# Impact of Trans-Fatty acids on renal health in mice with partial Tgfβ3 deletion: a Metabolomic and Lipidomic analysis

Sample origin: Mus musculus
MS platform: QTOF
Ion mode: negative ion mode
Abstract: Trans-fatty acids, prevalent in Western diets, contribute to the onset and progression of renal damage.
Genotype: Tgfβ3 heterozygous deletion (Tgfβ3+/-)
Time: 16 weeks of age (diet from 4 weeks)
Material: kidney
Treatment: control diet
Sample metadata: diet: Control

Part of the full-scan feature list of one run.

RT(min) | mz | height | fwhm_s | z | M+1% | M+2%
0.82 | 240.123 | 1.6e3 | 4 | - | - | -
0.82 | 171.102 | 1.6e3 | 6 | - | - | -
0.82 | 125.097 | 1.6e3 | 11 | - | - | -
0.82 | 90.904 | 1.4e3 | 9 | - | - | -
0.82 | 221.924 | 1.3e3 | 5 | - | - | -
0.82 | 200.056 | 1.2e3 | 6 | - | - | -
0.82 | 431.227 | 1.2e3 | 4 | - | - | -
0.82 | 87.008 | 1.1e3 | 9 | - | - | -
0.82 | 188.948 | 1.0e3 | 17 | - | - | -
0.82 | 239.091 | 9.8e2 | 4 | - | - | -
0.82 | 1008.008 | 9.7e2 | 6 | - | - | -
0.84 | 322.044 | 3.1e3 | 15 | - | - | -
0.84 | 230.986 | 2.9e3 | 14 | - | - | -
0.84 | 136.862 | 2.3e3 | 16 | - | - | -
0.84 | 414.165 | 2.2e3 | 5 | - | - | -
0.84 | 68.996 | 1.8e3 | 10 | - | - | -
0.84 | 157.012 | 1.7e3 | 10 | - | - | -
0.84 | 794.949 | 1.7e3 | 178 | - | - | -
0.84 | 213.015 | 1.5e3 | 6 | - | - | -
0.84 | 164.107 | 1.3e3 | 4 | - | - | -
0.84 | 629.134 | 1.3e3 | 13 | - | - | -
0.84 | 244.028 | 1.2e3 | 5 | - | - | -
0.84 | 222.910 | 1.2e3 | 10 | - | - | -
0.84 | 209.080 | 1.1e3 | 8 | - | - | -
0.84 | 572.257 | 1.0e3 | 9 | - | - | -
0.84 | 391.211 | 1.0e3 | 8 | - | - | -
0.85 | 771.386 | 2.9e3 | 9 | 1 | 43 | -
0.85 | 128.933 | 1.9e3 | 17 | - | - | -
0.85 | 340.998 | 1.7e3 | 12 | - | - | -
0.85 | 128.959 | 1.7e3 | 12 | - | - | -
0.85 | 279.123 | 1.3e3 | 8 | - | - | -
0.85 | 548.263 | 1.3e3 | 7 | - | - | -
0.85 | 223.097 | 1.2e3 | 7 | - | - | -
0.85 | 582.274 | 1.2e3 | 10 | - | - | -
0.85 | 269.130 | 1.1e3 | 10 | - | - | -
0.85 | 402.025 | 1.1e3 | 13 | - | - | -
0.85 | 367.213 | 1.1e3 | 8 | - | - | -
0.87 | 93.035 | 3.9e3 | 11 | - | - | -
0.87 | 280.984 | 3.8e3 | 14 | - | - | -
0.87 | 197.060 | 2.7e3 | 13 | - | - | -
